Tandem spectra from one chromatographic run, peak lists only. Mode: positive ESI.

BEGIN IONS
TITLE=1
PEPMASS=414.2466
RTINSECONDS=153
70.0735 201
86.1043 111
130.0576 216
143.1259 219
147.0845 645
148.0873 46
213.1324 79
227.1120 122
244.1384 999
245.1414 142
END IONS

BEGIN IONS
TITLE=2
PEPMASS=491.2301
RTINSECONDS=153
70.0734 92
171.0844 254
182.0531 652
183.0564 82
183.1579 91
199.0808 70
229.1637 999
230.1666 171
246.0525 95
263.0796 124
END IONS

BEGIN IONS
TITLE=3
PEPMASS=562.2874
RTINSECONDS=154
214.1274 539
215.1116 698
217.0910 419
217.1271 381
219.1432 434
245.0863 999
316.1611 407
343.1721 426
344.1569 616
358.1730 390
END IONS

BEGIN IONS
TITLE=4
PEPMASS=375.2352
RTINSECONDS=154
70.0733 273
84.0529 144
86.1046 319
102.0627 239
116.0785 319
129.1100 307
136.0836 999
217.0903 209
233.1373 702
279.1426 113
END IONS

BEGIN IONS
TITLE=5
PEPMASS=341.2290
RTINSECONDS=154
70.0738 319
84.0889 242
110.0787 999
120.0885 160
129.1103 226
147.1212 126
155.1006 161
244.1757 299
266.1354 123
306.1293 99
END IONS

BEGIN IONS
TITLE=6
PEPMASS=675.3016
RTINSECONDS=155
147.0848 68
157.1058 85
185.1007 174
233.1378 92
235.1018 183
244.1388 637
245.0865 241
332.1565 999
333.1598 177
504.2599 123
END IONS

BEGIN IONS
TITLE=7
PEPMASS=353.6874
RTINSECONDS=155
84.0888 341
86.1043 322
104.0608 341
127.0946 999
129.1104 427
130.0943 526
147.1210 585
175.0984 341
201.1322 307
260.2074 337
END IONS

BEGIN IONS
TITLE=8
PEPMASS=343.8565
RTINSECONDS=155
70.0737 272
84.0887 347
86.1048 223
110.0789 999
129.1100 386
130.0936 216
147.1210 265
183.1215 324
201.1323 304
244.1755 328
END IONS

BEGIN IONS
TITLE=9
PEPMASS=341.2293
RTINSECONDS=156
70.0736 344
84.0526 139
84.0891 235
110.0788 999
120.0886 164
129.1097 212
130.0578 137
147.1207 192
155.1004 167
244.1746 270
END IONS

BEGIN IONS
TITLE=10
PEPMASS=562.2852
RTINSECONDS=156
183.1580 999
211.1538 451
215.1117 576
217.1273 723
219.1433 321
231.1064 433
244.1388 858
245.0862 673
300.2017 370
344.1560 494
END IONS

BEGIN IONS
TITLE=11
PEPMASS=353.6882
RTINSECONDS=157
84.0889 330
86.1048 320
104.0610 333
127.0947 999
129.1106 327
130.0947 503
147.1214 579
175.0985 304
201.1327 256
260.2078 265
END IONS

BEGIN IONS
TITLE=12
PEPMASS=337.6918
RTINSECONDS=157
70.0740 807
72.0892 378
84.0524 451
110.0798 520
130.0580 792
136.0841 712
143.1264 799
147.0847 694
233.1388 521
244.1396 999
END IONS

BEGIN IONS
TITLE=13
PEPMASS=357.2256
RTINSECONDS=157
70.0734 233
84.0525 477
84.0888 366
86.1043 599
110.0789 317
115.0947 274
127.0950 223
129.1105 999
148.0694 208
226.1277 455
END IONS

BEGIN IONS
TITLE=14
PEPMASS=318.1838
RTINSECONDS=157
70.0737 404
84.0891 600
86.1043 419
129.1102 825
136.0844 999
159.0741 395
173.1370 374
216.1325 578
244.1761 362
300.1819 486
END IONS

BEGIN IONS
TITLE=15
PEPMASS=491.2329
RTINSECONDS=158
70.0738 100
171.0858 234
182.0541 722
183.0572 80
183.1584 84
199.0807 62
229.1649 999
230.1679 165
246.0537 88
263.0807 122
END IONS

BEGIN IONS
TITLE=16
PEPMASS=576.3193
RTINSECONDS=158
110.0796 199
155.1018 181
217.1287 700
235.1294 272
266.1359 370
314.1831 999
314.6640 391
315.1788 214
363.1910 378
500.2531 157
END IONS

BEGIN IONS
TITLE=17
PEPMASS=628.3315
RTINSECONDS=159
104.0610 172
129.1106 110
147.1214 160
226.1653 147
244.1406 255
244.1763 999
245.1797 157
314.1289 374
315.2148 124
628.3320 875
END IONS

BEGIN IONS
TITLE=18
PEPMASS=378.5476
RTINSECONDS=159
70.0740 175
84.0896 121
116.0786 232
129.1105 179
136.0841 999
147.1217 127
167.0900 129
207.1583 126
235.1541 167
244.1762 244
END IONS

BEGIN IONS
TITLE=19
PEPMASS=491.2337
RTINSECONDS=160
70.0737 98
154.0590 65
171.0859 254
182.0545 713
183.0578 78
183.1589 85
229.1653 999
230.1684 160
246.0543 90
263.0810 132
END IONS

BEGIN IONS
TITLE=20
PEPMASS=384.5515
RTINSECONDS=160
70.0739 398
84.0530 235
110.0798 999
155.1019 514
235.1298 240
244.1764 404
259.1470 300
266.1364 642
314.6639 382
363.1913 274
END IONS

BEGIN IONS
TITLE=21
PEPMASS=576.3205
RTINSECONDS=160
110.0798 201
155.1019 187
217.1288 724
235.1295 280
266.1362 383
314.1835 999
314.6640 376
315.1796 206
363.1908 380
500.2538 144
END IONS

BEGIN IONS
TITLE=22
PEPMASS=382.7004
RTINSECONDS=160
70.0737 416
84.0527 271
110.0797 999
147.1218 269
155.1018 477
167.0908 361
195.0861 278
244.1766 685
266.1362 574
314.6644 339
END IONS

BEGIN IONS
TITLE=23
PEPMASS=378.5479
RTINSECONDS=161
70.0737 77
110.0795 63
116.0794 172
129.1105 73
136.0845 999
137.0877 116
147.1213 61
195.0877 55
235.1550 198
244.1756 106
END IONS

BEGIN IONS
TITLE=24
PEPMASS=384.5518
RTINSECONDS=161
70.0739 560
110.0798 999
147.1218 341
155.1019 506
167.0912 439
195.0865 360
217.1413 349
244.1767 859
266.1363 616
314.6646 383
END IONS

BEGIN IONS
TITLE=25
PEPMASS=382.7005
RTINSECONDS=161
70.0737 443
110.0798 821
147.1222 400
155.1022 383
167.0909 496
195.0865 398
196.0710 336
217.1432 390
244.1768 999
266.1362 444
END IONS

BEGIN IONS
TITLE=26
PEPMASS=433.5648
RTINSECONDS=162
70.0741 699
110.0797 999
217.1285 764
221.1142 779
285.1138 689
310.1548 655
332.6675 491
349.1757 412
388.1842 769
413.1761 633
END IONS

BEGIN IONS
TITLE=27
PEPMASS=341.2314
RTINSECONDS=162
70.0744 507
84.0890 414
86.1048 329
110.0793 522
120.0895 368
129.1109 781
130.0945 244
136.0847 430
147.1219 537
244.1769 999
END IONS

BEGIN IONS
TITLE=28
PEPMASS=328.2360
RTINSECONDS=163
70.0741 226
72.0897 248
86.1049 999
116.0793 920
129.1113 116
183.1594 76
185.1750 896
213.1706 95
229.1655 103
244.1774 124
END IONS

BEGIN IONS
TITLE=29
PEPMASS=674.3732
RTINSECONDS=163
147.0857 105
227.1137 41
233.1395 139
244.1404 999
245.1432 133
261.1349 81
268.1772 58
407.2073 53
504.2635 208
505.2659 68
END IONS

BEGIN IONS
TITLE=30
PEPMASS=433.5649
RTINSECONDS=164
70.0742 689
110.0796 999
129.1109 532
169.1434 973
217.1287 544
233.1426 999
285.1140 633
298.1890 601
388.1843 653
413.1761 529
END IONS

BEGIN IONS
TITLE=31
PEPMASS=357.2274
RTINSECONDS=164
70.0738 243
84.0529 535
84.0890 407
86.1050 486
115.0950 388
129.1111 999
130.0587 249
148.0696 298
198.1343 265
226.1300 632
END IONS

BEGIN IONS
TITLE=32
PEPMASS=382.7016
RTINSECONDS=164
70.0741 279
129.1113 199
130.0953 191
147.1223 390
167.0913 523
178.0600 234
195.0868 420
196.0712 345
217.1446 373
244.1772 999
END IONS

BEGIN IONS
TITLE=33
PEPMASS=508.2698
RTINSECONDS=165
86.1051 90
110.0800 999
111.0827 69
209.1143 100
227.1250 605
228.1279 81
391.2244 345
392.2269 94
419.2200 210
508.2702 599
END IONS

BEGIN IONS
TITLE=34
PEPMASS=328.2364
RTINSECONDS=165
70.0742 183
72.0896 286
86.1052 998
116.0793 999
129.1114 79
183.1597 55
185.1751 856
186.1790 65
213.1711 72
229.1661 135
END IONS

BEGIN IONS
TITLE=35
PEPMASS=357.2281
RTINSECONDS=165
70.0739 253
84.0530 430
84.0894 304
86.1051 371
115.0955 364
129.1114 999
130.0590 251
148.0702 319
198.1347 237
226.1300 603
END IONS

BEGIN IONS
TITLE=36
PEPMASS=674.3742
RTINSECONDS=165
147.0857 102
227.1142 34
233.1397 135
244.1407 999
245.1434 136
261.1354 85
268.1777 61
407.2081 54
504.2639 211
505.2668 74
END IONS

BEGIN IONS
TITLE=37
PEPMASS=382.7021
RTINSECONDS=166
70.0741 322
129.1115 193
130.0956 195
147.1225 409
167.0916 521
178.0601 231
195.0870 430
196.0713 342
217.1448 373
244.1775 999
END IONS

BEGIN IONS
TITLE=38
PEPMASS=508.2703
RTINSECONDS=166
86.1052 94
110.0801 999
111.0826 66
209.1143 99
227.1254 560
228.1279 73
391.2246 316
392.2279 82
419.2205 190
508.2707 520
END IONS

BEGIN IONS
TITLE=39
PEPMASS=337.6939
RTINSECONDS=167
70.0743 740
72.0896 293
110.0802 441
129.1110 246
130.0588 520
136.0851 532
143.1273 920
147.0859 804
233.1400 611
244.1408 999
END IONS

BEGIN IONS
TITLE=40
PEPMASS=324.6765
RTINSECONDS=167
70.0742 914
84.0899 574
86.1047 615
116.0797 742
129.1113 999
130.0742 830
159.1011 723
183.1588 772
188.0813 749
302.1637 790
END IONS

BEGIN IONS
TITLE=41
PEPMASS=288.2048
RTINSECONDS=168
69.0786 56
72.0898 89
86.1053 999
87.1089 49
118.0953 232
129.1118 315
143.1274 64
157.1072 31
171.1225 44
175.1180 175
END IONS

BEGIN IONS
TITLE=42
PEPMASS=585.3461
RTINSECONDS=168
131.1272 181
199.1185 287
226.1304 358
227.1145 467
229.1298 224
242.1616 166
344.1964 999
345.1994 220
486.2746 238
585.3463 224
END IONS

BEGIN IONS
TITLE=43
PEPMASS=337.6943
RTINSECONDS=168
70.0743 685
72.0895 301
110.0798 430
130.0587 603
136.0852 551
143.1273 873
147.0861 841
227.1136 257
233.1401 602
244.1412 999
END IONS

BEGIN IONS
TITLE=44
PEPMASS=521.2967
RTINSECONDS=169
70.0740 179
110.0801 305
129.1115 658
201.1344 465
217.1298 354
229.1299 303
244.1413 259
245.1255 999
246.1284 166
314.1851 336
END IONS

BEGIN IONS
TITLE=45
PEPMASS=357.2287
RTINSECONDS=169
84.0534 387
84.0896 324
86.1051 333
115.0957 416
129.1116 999
130.0593 255
148.0701 320
183.1604 192
198.1350 285
226.1301 680
END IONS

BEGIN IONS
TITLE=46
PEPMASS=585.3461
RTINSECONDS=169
131.1273 166
199.1190 298
226.1303 435
227.1146 486
229.1301 222
242.1620 180
344.1966 999
345.1996 227
486.2751 287
585.3465 258
END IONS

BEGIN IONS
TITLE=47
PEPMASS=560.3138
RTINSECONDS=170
70.0741 54
86.1053 46
203.1138 343
204.1166 35
217.1298 999
218.1328 122
231.1094 513
232.1125 62
330.2168 56
344.1963 38
END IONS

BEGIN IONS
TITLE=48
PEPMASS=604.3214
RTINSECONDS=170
136.0851 523
169.1437 553
197.1394 651
227.1143 741
233.1402 659
244.1413 533
261.1359 999
326.1856 899
489.2538 819
604.3211 696
END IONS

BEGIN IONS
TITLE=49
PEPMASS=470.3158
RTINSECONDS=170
70.0741 228
86.1055 177
147.0860 556
155.0918 330
169.1436 448
183.1598 999
211.1553 634
260.1725 270
357.2287 439
470.3164 208
END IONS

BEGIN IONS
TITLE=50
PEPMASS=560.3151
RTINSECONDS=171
70.0743 69
86.1054 60
203.1143 389
204.1175 38
217.1303 999
218.1334 118
231.1099 511
232.1131 63
330.2180 54
344.1974 33
END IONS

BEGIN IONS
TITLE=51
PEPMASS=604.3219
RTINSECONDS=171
136.0856 510
169.1441 542
197.1400 584
227.1150 739
233.1408 610
261.1367 999
326.1864 854
360.2083 436
489.2549 825
604.3223 744
END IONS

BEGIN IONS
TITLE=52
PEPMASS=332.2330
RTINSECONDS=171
74.0694 240
86.1056 999
118.0956 227
142.1326 290
152.1181 98
155.1288 102
173.1398 373
187.1554 410
201.1353 195
219.1463 778
END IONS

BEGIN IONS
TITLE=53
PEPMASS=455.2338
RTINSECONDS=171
70.0743 197
110.0804 171
155.1001 90
167.0923 99
169.1447 129
215.1510 999
216.1540 135
266.1381 121
323.1613 120
436.2488 155
END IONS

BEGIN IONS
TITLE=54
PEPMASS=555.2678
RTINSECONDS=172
70.0742 94
120.0903 174
136.0856 253
203.1138 69
217.1301 155
231.1102 78
244.1420 233
245.1260 999
246.1290 139
283.1580 134
END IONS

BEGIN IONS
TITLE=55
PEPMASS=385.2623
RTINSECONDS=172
70.0746 193
86.1055 98
127.0964 405
143.1280 40
155.0923 411
169.1444 61
215.1514 999
216.1546 113
255.1478 42
272.1746 244
END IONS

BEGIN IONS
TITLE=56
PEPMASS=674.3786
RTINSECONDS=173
147.0869 101
227.1156 34
233.1413 133
244.1425 999
245.1452 132
261.1371 85
268.1797 59
407.2109 56
504.2675 230
505.2704 74
END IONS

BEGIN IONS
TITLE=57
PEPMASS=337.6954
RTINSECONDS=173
70.0746 540
72.0901 290
130.0599 535
136.0860 486
143.1283 854
147.0869 784
227.1156 271
233.1413 568
244.1427 999
261.1375 157
END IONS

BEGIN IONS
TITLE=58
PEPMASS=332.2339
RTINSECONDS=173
72.0902 164
74.0690 185
86.1056 999
110.0807 158
118.0955 218
129.1118 237
142.1337 192
173.1395 275
187.1555 311
219.1459 523
END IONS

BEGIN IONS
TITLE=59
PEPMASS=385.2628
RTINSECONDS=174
70.0746 185
86.1059 88
127.0966 385
143.1283 41
155.0925 407
169.1449 63
215.1517 999
216.1548 108
255.1481 39
272.1750 248
END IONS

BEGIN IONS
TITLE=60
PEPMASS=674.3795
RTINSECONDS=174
147.0872 109
227.1158 36
233.1418 141
244.1428 999
245.1454 134
261.1373 84
268.1798 62
407.2119 54
504.2678 197
505.2706 67
END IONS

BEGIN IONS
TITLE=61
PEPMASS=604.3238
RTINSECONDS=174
136.0858 510
169.1447 509
197.1406 555
227.1157 751
233.1416 654
261.1375 999
326.1873 897
360.2094 441
489.2563 846
604.3240 741
END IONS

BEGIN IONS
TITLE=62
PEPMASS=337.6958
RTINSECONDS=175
70.0748 715
72.0905 416
120.0908 154
130.0602 564
136.0861 637
143.1286 921
147.0869 841
227.1158 326
233.1416 678
244.1423 999
END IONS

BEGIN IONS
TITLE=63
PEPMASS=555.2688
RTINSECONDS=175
70.0745 74
120.0907 168
136.0859 256
148.0707 25
211.1566 32
244.1425 131
245.1267 999
246.1298 136
283.1589 133
284.1622 30
END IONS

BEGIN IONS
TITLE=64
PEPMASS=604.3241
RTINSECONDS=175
136.0860 536
169.1447 538
197.1406 592
227.1158 768
233.1416 660
261.1375 999
326.1875 876
360.2096 418
489.2567 852
604.3246 751
END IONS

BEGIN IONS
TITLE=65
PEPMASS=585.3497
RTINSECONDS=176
131.1282 186
199.1199 305
226.1318 389
227.1160 496
229.1312 213
242.1634 178
344.1988 999
345.2016 204
486.2783 250
585.3505 219
END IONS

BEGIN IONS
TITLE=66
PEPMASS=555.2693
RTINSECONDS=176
70.0746 77
120.0907 177
136.0861 254
147.0874 30
211.1567 44
244.1429 164
245.1270 999
246.1300 137
283.1592 135
284.1620 30
END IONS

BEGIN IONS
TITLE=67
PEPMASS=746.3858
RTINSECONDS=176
217.1464 339
226.1680 93
244.1445 86
244.1792 575
259.0888 107
475.2224 84
488.3084 117
682.3857 497
683.3884 210
746.3867 999
END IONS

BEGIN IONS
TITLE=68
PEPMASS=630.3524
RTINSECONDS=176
147.0874 88
155.0924 215
186.1357 197
215.1514 102
243.1479 150
244.1428 497
284.1392 460
415.2383 999
416.2420 202
630.3525 139
END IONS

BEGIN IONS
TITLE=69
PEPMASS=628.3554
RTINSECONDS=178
155.0922 198
186.1353 186
187.0832 70
243.1472 156
244.1430 164
284.1386 444
285.1416 73
302.1497 75
415.2377 999
416.2411 244
END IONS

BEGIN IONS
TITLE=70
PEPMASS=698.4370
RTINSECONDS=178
183.1606 378
211.1564 544
217.1306 727
268.1798 251
294.1963 205
312.2074 999
313.2100 198
318.1813 431
482.3190 269
528.3257 618
END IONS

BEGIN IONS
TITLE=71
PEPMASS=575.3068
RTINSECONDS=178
120.0903 262
127.0965 695
132.1119 260
175.1013 999
183.1603 249
203.0968 570
217.1456 491
245.1418 336
331.1780 485
428.2333 807
END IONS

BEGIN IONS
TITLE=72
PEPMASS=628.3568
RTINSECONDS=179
155.0924 218
186.1355 212
187.0832 86
197.1406 75
243.1475 168
244.1451 77
256.1435 74
284.1390 474
415.2384 999
416.2414 254
END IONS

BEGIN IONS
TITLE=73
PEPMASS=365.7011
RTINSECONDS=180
70.0740 347
84.0891 251
86.1057 229
110.0814 362
120.0909 390
129.1129 483
147.1234 378
167.0926 999
217.1463 379
244.1791 932
END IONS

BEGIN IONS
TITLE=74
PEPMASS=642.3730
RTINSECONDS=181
115.0965 108
198.1358 199
226.1315 791
227.1344 103
355.1784 380
357.1936 129
375.2055 103
455.2350 151
472.2618 999
473.2647 281
END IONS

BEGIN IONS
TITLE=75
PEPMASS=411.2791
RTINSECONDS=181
70.0748 150
112.1219 125
141.1491 141
153.1133 999
169.1447 514
181.1088 297
197.1406 383
215.1519 759
216.1555 99
298.1914 467
END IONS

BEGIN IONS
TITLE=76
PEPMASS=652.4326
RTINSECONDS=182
147.0874 114
169.1452 155
185.1770 71
197.1411 110
213.1728 131
244.1433 999
245.1461 137
310.2290 160
409.3013 51
440.2719 147
END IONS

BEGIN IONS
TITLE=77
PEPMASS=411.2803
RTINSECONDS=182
70.0747 153
112.1226 121
141.1496 134
153.1136 999
154.1169 120
169.1452 535
181.1088 310
197.1413 438
215.1524 806
298.1917 456
END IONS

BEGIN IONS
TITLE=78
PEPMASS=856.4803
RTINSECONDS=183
284.1397 490
369.2321 164
397.2279 490
398.2308 104
496.2999 256
610.3477 130
643.3595 999
644.3622 362
709.4203 87
856.4798 272
END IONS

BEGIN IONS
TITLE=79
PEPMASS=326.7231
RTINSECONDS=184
70.0749 643
72.0906 275
86.1063 422
130.0606 580
147.0879 862
169.1457 741
185.1775 621
213.1734 306
227.1171 315
244.1439 999
END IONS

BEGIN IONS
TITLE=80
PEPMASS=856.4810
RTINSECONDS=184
229.1690 110
284.1401 502
369.2328 169
397.2288 490
398.2316 104
496.3011 252
610.3480 124
643.3605 999
644.3636 354
856.4816 261
END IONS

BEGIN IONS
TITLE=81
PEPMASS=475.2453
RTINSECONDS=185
70.0750 139
104.0628 36
153.0776 45
159.0703 38
171.0886 323
172.0917 30
183.1615 61
219.0935 213
229.1687 999
230.1718 155
END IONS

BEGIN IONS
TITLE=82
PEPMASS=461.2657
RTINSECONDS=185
70.0749 144
101.0807 44
110.0815 43
157.1088 430
158.1122 41
183.1616 54
205.1138 237
223.1692 36
229.1687 999
230.1717 148
END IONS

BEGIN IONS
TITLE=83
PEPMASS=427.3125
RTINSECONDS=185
70.0749 123
72.0905 47
86.1062 89
155.0928 21
169.1455 44
185.1774 130
213.1740 31
215.1526 999
216.1557 136
284.1399 26
END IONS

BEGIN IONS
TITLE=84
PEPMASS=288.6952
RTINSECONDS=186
70.0750 142
86.1061 55
95.0700 48
110.0813 999
111.0845 56
116.0809 216
178.1462 412
223.1696 416
224.1730 53
251.1654 167
END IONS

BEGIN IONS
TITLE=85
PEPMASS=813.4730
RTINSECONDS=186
183.1611 230
211.1577 299
217.1319 462
312.2090 902
318.1834 462
528.3288 999
529.3312 310
597.3533 569
598.3555 220
813.4745 319
END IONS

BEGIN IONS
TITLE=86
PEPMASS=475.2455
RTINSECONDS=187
70.0750 143
104.0628 39
153.0772 49
159.0705 40
171.0887 323
172.0916 33
183.1617 56
219.0935 209
229.1688 999
230.1719 159
END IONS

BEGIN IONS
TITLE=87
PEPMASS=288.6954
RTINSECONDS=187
70.0749 154
86.1062 58
95.0706 52
110.0813 999
111.0842 67
116.0808 231
178.1462 436
206.1420 51
223.1693 480
251.1651 178
END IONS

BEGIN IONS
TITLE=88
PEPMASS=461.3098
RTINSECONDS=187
70.0747 238
110.0813 618
157.1094 421
178.1454 222
183.1618 217
201.1367 224
205.1136 201
223.1696 630
229.1689 999
251.1654 407
END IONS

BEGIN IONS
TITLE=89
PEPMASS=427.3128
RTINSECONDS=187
70.0747 152
72.0901 72
86.1060 142
169.1457 55
171.1623 57
183.1624 49
185.1775 149
215.1526 999
216.1560 122
284.1393 71
END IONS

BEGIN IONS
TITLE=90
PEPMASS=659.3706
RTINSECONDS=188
70.0748 53
171.1248 45
217.1471 217
245.1284 999
246.1317 133
268.1809 101
387.2591 40
392.2015 66
489.2581 190
490.2613 60
END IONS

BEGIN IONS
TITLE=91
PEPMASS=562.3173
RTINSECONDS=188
70.0749 59
104.0628 114
130.0970 56
175.1200 112
185.1046 208
203.1157 130
229.1688 999
230.1719 141
316.1500 52
360.2140 80
END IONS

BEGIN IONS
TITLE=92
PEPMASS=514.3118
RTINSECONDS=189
70.0749 66
72.0906 33
159.0883 125
183.1617 41
187.0839 132
229.1687 999
230.1716 156
241.1329 18
286.1561 16
328.2396 17
END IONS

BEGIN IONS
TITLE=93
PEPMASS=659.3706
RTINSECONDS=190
70.0749 60
171.1246 44
217.1471 226
245.1283 999
246.1315 135
268.1808 103
387.2589 40
392.2016 71
489.2584 183
490.2615 59
END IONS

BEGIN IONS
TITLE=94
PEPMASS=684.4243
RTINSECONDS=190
86.1061 78
215.1525 156
230.1276 999
231.1304 121
243.1483 861
244.1513 116
329.1999 81
356.2368 498
357.2400 111
455.3087 129
END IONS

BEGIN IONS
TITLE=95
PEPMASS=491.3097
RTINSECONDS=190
70.0748 114
136.0865 419
137.0898 41
183.1618 32
229.1687 999
230.1716 151
231.1736 13
235.1582 154
236.1613 29
263.1540 48
END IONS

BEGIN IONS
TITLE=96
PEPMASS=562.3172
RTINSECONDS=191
70.0748 73
104.0626 114
130.0970 55
175.1195 117
185.1045 199
203.1156 127
229.1687 999
230.1715 132
316.1492 43
360.2139 71
END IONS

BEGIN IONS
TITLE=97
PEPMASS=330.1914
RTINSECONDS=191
70.0749 999
72.0905 311
120.0912 577
130.0602 159
141.1132 314
143.1295 432
169.1094 253
171.1250 365
217.1475 755
245.1285 585
END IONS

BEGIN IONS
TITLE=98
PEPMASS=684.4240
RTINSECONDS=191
86.1060 96
215.1522 190
230.1274 999
231.1301 119
243.1482 954
244.1512 131
329.1993 80
356.2367 465
357.2399 106
455.3087 113
END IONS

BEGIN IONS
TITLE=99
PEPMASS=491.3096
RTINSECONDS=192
70.0748 122
136.0864 439
137.0894 44
183.1614 32
229.1686 999
230.1717 150
231.1738 13
235.1580 153
236.1611 30
263.1539 55
END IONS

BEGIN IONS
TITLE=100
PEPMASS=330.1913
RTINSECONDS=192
70.0748 999
72.0902 307
120.0907 670
130.0603 142
141.1134 293
143.1288 504
169.1092 264
171.1253 347
217.1475 855
245.1282 759
END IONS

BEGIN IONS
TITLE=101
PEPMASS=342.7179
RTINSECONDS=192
70.0749 396
86.1064 747
110.0814 238
183.1622 154
213.1002 214
215.1525 999
216.1559 107
230.1273 147
243.1489 856
244.1512 104
END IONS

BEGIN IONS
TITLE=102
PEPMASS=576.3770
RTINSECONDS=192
110.0811 393
116.0807 152
178.1462 178
183.1614 631
211.1572 741
223.1691 999
229.1683 181
251.1649 825
326.2249 374
576.3767 217
END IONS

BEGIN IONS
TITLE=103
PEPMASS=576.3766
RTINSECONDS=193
110.0813 421
178.1461 185
183.1616 654
211.1574 762
223.1689 999
244.1438 494
245.1293 242
251.1651 756
326.2253 383
576.3765 201
END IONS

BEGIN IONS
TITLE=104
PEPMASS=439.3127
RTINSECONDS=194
70.0746 272
86.1056 122
129.1129 197
183.1611 240
211.1567 175
229.1688 999
230.1716 146
244.1787 105
326.2244 690
327.2277 149
END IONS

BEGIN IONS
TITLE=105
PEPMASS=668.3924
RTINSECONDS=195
184.1205 122
201.1367 107
212.1165 574
229.1688 999
230.1718 136
309.1641 70
326.1890 73
343.2161 90
440.2727 533
441.2756 153
END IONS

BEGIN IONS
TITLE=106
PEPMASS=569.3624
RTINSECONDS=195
70.0751 115
129.1128 98
133.0715 85
213.1004 174
226.1325 375
230.1278 999
231.1305 131
339.2211 220
468.2684 364
469.2719 95
END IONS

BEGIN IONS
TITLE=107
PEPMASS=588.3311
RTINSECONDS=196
70.0747 182
166.0978 304
169.1456 900
181.1089 173
197.1415 669
209.1058 209
263.1543 999
264.1585 148
326.1893 594
588.3312 203
END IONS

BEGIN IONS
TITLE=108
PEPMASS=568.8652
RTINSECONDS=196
70.0750 107
129.1130 88
133.0715 77
213.1006 161
226.1327 341
230.1277 999
231.1305 127
339.2211 206
468.2688 339
469.2717 94
END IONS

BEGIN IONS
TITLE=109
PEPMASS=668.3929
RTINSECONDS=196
184.1206 125
201.1365 104
212.1165 570
229.1689 999
230.1720 137
309.1642 76
326.1890 73
343.2161 87
440.2727 488
441.2758 135
END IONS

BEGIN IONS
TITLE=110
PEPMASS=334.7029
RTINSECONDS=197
70.0751 434
86.1063 355
125.0814 254
141.1128 199
156.1137 540
167.0937 489
184.1198 286
201.1364 999
212.1165 380
229.1690 413
END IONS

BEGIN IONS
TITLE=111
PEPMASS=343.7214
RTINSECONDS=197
70.0747 527
112.0969 340
127.0973 167
155.0935 261
169.1204 539
186.1476 353
197.1166 341
214.1434 999
217.1473 168
229.1686 308
END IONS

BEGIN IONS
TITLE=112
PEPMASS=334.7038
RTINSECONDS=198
70.0750 354
86.1057 402
141.1123 228
156.1143 517
167.0939 371
184.1191 241
201.1369 999
212.1172 350
229.1697 383
309.1646 207
END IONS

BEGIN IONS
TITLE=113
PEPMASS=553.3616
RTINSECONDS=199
70.0749 64
86.1062 66
110.0812 52
186.1366 91
200.1526 258
228.1488 81
229.1691 753
230.1725 103
326.2255 999
327.2285 225
END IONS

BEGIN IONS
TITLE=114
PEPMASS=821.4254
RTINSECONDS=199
226.1333 53
267.1321 67
295.1280 54
323.1890 83
392.1850 91
430.2517 92
527.3089 999
528.3118 291
529.3132 53
821.4260 187
END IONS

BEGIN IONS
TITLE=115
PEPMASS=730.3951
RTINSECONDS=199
70.0751 82
129.1132 56
147.1244 97
217.1476 215
226.1695 124
244.1809 905
245.1837 114
340.1517 185
488.3121 131
730.3957 999
END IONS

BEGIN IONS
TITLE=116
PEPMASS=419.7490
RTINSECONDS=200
70.0752 498
155.0936 999
183.1620 528
213.1008 274
217.1477 588
230.1281 823
245.1437 361
252.1496 272
337.2423 407
399.2238 227
END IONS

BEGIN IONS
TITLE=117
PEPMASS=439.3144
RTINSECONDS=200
70.0753 219
86.1064 159
116.0813 189
183.1621 999
184.1652 127
211.1579 811
212.1611 117
229.1697 438
324.2475 96
326.2259 126
END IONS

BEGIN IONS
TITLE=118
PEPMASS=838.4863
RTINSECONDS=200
230.1281 266
245.1435 110
337.2422 462
365.2383 582
366.2416 127
594.3542 954
595.3572 333
609.3701 270
610.3733 112
838.4871 999
END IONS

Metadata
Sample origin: Staphylococcus aureus
Acquired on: maXis
Preparation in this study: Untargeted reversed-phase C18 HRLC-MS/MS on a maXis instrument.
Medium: RPMI
Method: RP-C18 untargeted LC-MS/MS, maXis
Data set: UCSD U01 iARM Set01 COM01 RPMI Metabolomics Untargeted RP-C18
